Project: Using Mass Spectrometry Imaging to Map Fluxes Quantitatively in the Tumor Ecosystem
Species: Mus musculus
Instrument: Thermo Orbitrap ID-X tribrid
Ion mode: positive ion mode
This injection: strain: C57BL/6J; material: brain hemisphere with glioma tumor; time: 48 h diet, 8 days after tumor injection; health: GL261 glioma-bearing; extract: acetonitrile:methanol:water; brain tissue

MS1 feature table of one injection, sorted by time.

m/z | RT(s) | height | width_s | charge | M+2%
103.075 | 834 | 8.4e3 | 14 | - | -
257.948 | 834 | 8.3e3 | 34 | - | -
414.849 | 834 | 8.2e3 | 18 | - | -
83.060 | 834 | 8.0e3 | 10 | - | -
100.076 | 834 | 7.4e3 | 28 | - | -
292.904 | 834 | 7.3e3 | 14 | - | -
179.061 | 834 | 7.2e3 | 18 | - | -
296.876 | 834 | 7.0e3 | 16 | - | -
147.984 | 834 | 6.6e3 | 8 | - | -
317.015 | 834 | 6.5e3 | 74 | - | -
164.067 | 834 | 6.0e3 | 28 | - | -
116.002 | 834 | 5.9e3 | 10 | - | -
97.991 | 834 | 5.7e3 | 8 | - | -
193.133 | 834 | 5.5e3 | 8 | - | -
626.793 | 834 | 5.3e3 | 10 | - | -
566.855 | 834 | 5.2e3 | 12 | - | -
113.071 | 834 | 5.0e3 | 10 | - | -
274.894 | 834 | 5.0e3 | 14 | - | -
132.102 | 834 | 5.0e3 | 18 | - | -
151.061 | 834 | 4.9e3 | 14 | - | -
206.154 | 834 | 4.9e3 | 8 | - | -
218.940 | 834 | 4.8e3 | 12 | - | -
114.055 | 834 | 4.6e3 | 55 | - | -
452.805 | 834 | 4.5e3 | 12 | - | -
604.811 | 834 | 4.4e3 | 10 | - | -
110.060 | 834 | 4.4e3 | 28 | - | -
478.819 | 834 | 4.3e3 | 8 | - | -
334.844 | 834 | 4.2e3 | 8 | - | -
144.066 | 834 | 4.1e3 | 14 | - | -
216.925 | 834 | 4.1e3 | 26 | - | -
128.953 | 834 | 4.0e3 | 8 | - | -
112.039 | 834 | 4.0e3 | 14 | - | -
166.086 | 834 | 4.0e3 | 30 | - | -
172.116 | 834 | 3.9e3 | 26 | - | -
172.097 | 834 | 3.8e3 | 14 | - | -
111.092 | 834 | 3.8e3 | 30 | - | -
434.855 | 836 | 1.4e4 | 18 | - | -
588.837 | 836 | 8.3e3 | 20 | - | -
454.829 | 836 | 6.9e3 | 16 | - | -
456.837 | 836 | 6.4e3 | 14 | - | -
436.831 | 836 | 5.5e3 | 26 | - | -
494.793 | 836 | 1.8e3 | 10 | - | -
141.066 | 836 | 1.6e3 | 34 | - | -
277.972 | 838 | 1.1e4 | 44 | - | -
610.819 | 838 | 5.5e3 | 18 | - | -
432.847 | 838 | 3.7e3 | 18 | - | -
259.975 | 838 | 3.5e3 | 74 | - | -
612.782 | 838 | 3.4e3 | 18 | - | -
235.962 | 838 | 3.3e3 | 14 | - | -
259.962 | 838 | 2.9e3 | 8 | - | -
199.987 | 838 | 2.7e3 | 42 | - | -
634.764 | 838 | 2.5e3 | 20 | - | -
142.086 | 838 | 2.4e3 | 52 | - | -
514.808 | 838 | 1.6e3 | 18 | - | -
279.981 | 838 | 1.6e3 | 30 | - | -
116.002 | 840 | 5.2e3 | 32 | - | -
151.096 | 840 | 4.1e3 | 38 | - | -
126.055 | 840 | 4.0e3 | 32 | - | -
115.087 | 840 | 3.5e3 | 22 | - | -
105.055 | 840 | 3.5e3 | 32 | - | -
476.811 | 840 | 3.4e3 | 28 | - | -
134.012 | 840 | 3.3e3 | 28 | - | -
632.801 | 840 | 3.0e3 | 20 | - | -
130.050 | 840 | 2.7e3 | 38 | - | -
764.800 | 840 | 2.7e3 | 18 | - | -
590.813 | 840 | 2.6e3 | 28 | - | -
314.886 | 840 | 2.5e3 | 12 | - | -
742.819 | 840 | 2.5e3 | 20 | - | -
590.801 | 840 | 2.2e3 | 50 | - | -
258.978 | 840 | 2.0e3 | 16 | - | -
149.071 | 840 | 1.6e3 | 16 | - | -
141.051 | 842 | 1.3e4 | 10 | - | -
128.953 | 842 | 9.9e3 | 8 | - | -
103.075 | 842 | 5.7e3 | 14 | - | -
83.060 | 842 | 5.1e3 | 18 | - | -
176.965 | 842 | 5.0e3 | 8 | - | -
95.060 | 842 | 4.4e3 | 14 | - | -
302.884 | 842 | 3.1e3 | 42 | - | -
126.066 | 842 | 3.0e3 | 18 | - | -
612.796 | 842 | 2.5e3 | 40 | - | -
200.128 | 842 | 2.1e3 | 32 | - | -
185.092 | 842 | 1.4e3 | 26 | - | -
145.134 | 844 | 1.5e4 | 28 | - | -
190.107 | 844 | 6.7e3 | 48 | - | -
213.073 | 844 | 6.6e3 | 101 | - | -
86.060 | 844 | 6.4e3 | 10 | - | -
120.024 | 844 | 4.8e3 | 18 | - | -
91.054 | 844 | 3.9e3 | 40 | - | -
74.060 | 844 | 3.3e3 | 47 | - | -
96.044 | 844 | 3.1e3 | 22 | - | -
253.977 | 844 | 2.5e3 | 52 | - | -
337.943 | 844 | 2.2e3 | 115 | - | -
160.097 | 844 | 1.5e3 | 18 | - | -
235.966 | 845 | 3.1e4 | 121 | - | -
259.966 | 845 | 2.8e4 | 127 | - | -
376.893 | 845 | 2.2e4 | 119 | - | -
393.920 | 845 | 1.0e4 | 119 | - | -
202.925 | 845 | 7.1e3 | 42 | - | -
116.071 | 845 | 4.4e3 | 40 | - | -
113.071 | 845 | 4.4e3 | 16 | - | -
281.948 | 845 | 4.3e3 | 66 | - | -
86.096 | 845 | 4.1e3 | 52 | - | -
115.087 | 845 | 3.9e3 | 34 | - | -
171.149 | 845 | 3.7e3 | 109 | - | -
84.044 | 845 | 3.7e3 | 53 | - | -
213.094 | 845 | 3.6e3 | 12 | - | -
128.082 | 845 | 2.5e3 | 89 | - | -
258.932 | 845 | 2.4e3 | 56 | - | -
198.124 | 845 | 1.8e3 | 52 | - | -
136.021 | 845 | 1.5e3 | 34 | - | -
120.065 | 845 | 1.3e3 | 24 | - | -
98.984 | 847 | 3.3e4 | 36 | - | -
131.118 | 847 | 8.3e3 | 14 | - | -
161.050 | 847 | 6.5e3 | 20 | - | -
123.040 | 847 | 5.3e3 | 28 | - | -
163.133 | 847 | 5.1e3 | 18 | - | -
102.055 | 847 | 4.5e3 | 20 | - | -
125.071 | 847 | 4.4e3 | 12 | - | -
144.066 | 847 | 4.0e3 | 20 | - | -
173.081 | 847 | 3.7e3 | 26 | - | -
414.862 | 847 | 3.2e3 | 28 | - | -
116.143 | 847 | 3.2e3 | 40 | - | -
132.065 | 847 | 2.8e3 | 22 | - | -
75.100 | 847 | 2.3e3 | 24 | - | -
193.143 | 847 | 2.0e3 | 42 | - | -
186.076 | 847 | 1.8e3 | 34 | - | -
276.989 | 847 | 1.7e3 | 36 | - | -
107.070 | 847 | 1.6e3 | 46 | - | -
277.128 | 847 | 1.6e3 | 34 | - | -
120.056 | 847 | 1.4e3 | 14 | - | -
638.777 | 847 | 1.4e3 | 16 | - | -
102.013 | 847 | 1.4e3 | 42 | - | -
141.051 | 849 | 1.1e4 | 24 | - | -
159.061 | 849 | 5.6e3 | 28 | - | -
80.049 | 849 | 5.4e3 | 32 | - | -
132.102 | 849 | 5.1e3 | 10 | - | -
138.034 | 849 | 3.0e3 | 24 | - | -
377.936 | 849 | 2.2e3 | 79 | - | -
180.044 | 849 | 1.7e3 | 20 | - | -
123.055 | 851 | 4.7e4 | 52 | - | -
398.875 | 851 | 1.9e4 | 121 | - | -
130.086 | 851 | 3.5e3 | 20 | - | -
198.001 | 851 | 3.3e3 | 26 | - | -
74.060 | 851 | 3.1e3 | 12 | - | -
151.097 | 851 | 3.1e3 | 10 | - | -
728.822 | 851 | 3.1e3 | 20 | - | -
278.980 | 851 | 2.6e3 | 64 | - | -
772.788 | 851 | 1.8e3 | 34 | - | -
232.929 | 851 | 1.7e3 | 60 | - | -
236.950 | 853 | 2.4e4 | 123 | - | -
239.967 | 853 | 8.2e3 | 131 | - | -
100.024 | 853 | 5.1e3 | 50 | - | -
170.118 | 853 | 3.8e3 | 28 | - | -
90.055 | 853 | 2.8e3 | 26 | - | -
69.033 | 853 | 2.4e3 | 38 | - | -
458.851 | 853 | 2.2e3 | 16 | - | -
136.076 | 853 | 2.2e3 | 30 | - | -
203.183 | 853 | 1.8e3 | 36 | - | -
175.039 | 853 | 1.3e3 | 30 | - | -
98.983 | 855 | 6.7e3 | 127 | - | -
102.055 | 855 | 4.7e3 | 16 | - | -
130.966 | 855 | 4.2e3 | 14 | - | -
95.060 | 855 | 3.7e3 | 20 | - | -
618.803 | 855 | 3.5e3 | 40 | - | -
770.809 | 855 | 3.4e3 | 117 | - | -
155.070 | 855 | 2.7e3 | 36 | - | -
462.845 | 855 | 2.5e3 | 97 | - | -
97.076 | 855 | 2.4e3 | 48 | - | -
396.891 | 855 | 2.4e3 | 24 | - | -
236.946 | 855 | 2.1e3 | 40 | - | -
814.742 | 855 | 2.0e3 | 36 | - | -
214.144 | 855 | 1.7e3 | 42 | - | -
359.925 | 855 | 1.4e3 | 12 | - | -
318.899 | 855 | 1.3e3 | 18 | - | -
194.982 | 855 | 1.3e3 | 30 | - | -
440.853 | 855 | 1.3e3 | 12 | - | -
352.928 | 857 | 1.9e4 | 40 | - | -
220.932 | 857 | 6.7e3 | 14 | - | -
236.934 | 857 | 4.3e3 | 75 | - | -
235.963 | 857 | 3.2e3 | 38 | - | -
182.077 | 857 | 3.2e3 | 48 | - | -
792.759 | 857 | 2.3e3 | 36 | - | -
149.023 | 857 | 2.2e3 | 42 | - | -
242.913 | 857 | 1.8e3 | 10 | - | -
392.906 | 857 | 1.7e3 | 14 | - | -
436.860 | 857 | 1.7e3 | 36 | - | -
286.881 | 857 | 1.3e3 | 30 | - | -
157.028 | 859 | 5.8e3 | 38 | - | -
173.081 | 859 | 3.7e3 | 16 | - | -
295.937 | 859 | 1.9e3 | 54 | - | -
276.926 | 859 | 1.8e3 | 20 | - | -
138.055 | 859 | 1.7e3 | 42 | - | -
173.478 | 861 | 9.9e3 | 30 | - | -
72.081 | 861 | 4.3e3 | 12 | - | -
143.040 | 861 | 4.0e3 | 34 | - | -
99.055 | 861 | 3.9e3 | 18 | - | -
125.071 | 861 | 3.7e3 | 20 | - | -
110.060 | 861 | 3.2e3 | 24 | - | -
257.038 | 861 | 2.5e3 | 54 | - | -
636.801 | 861 | 2.2e3 | 48 | - | -
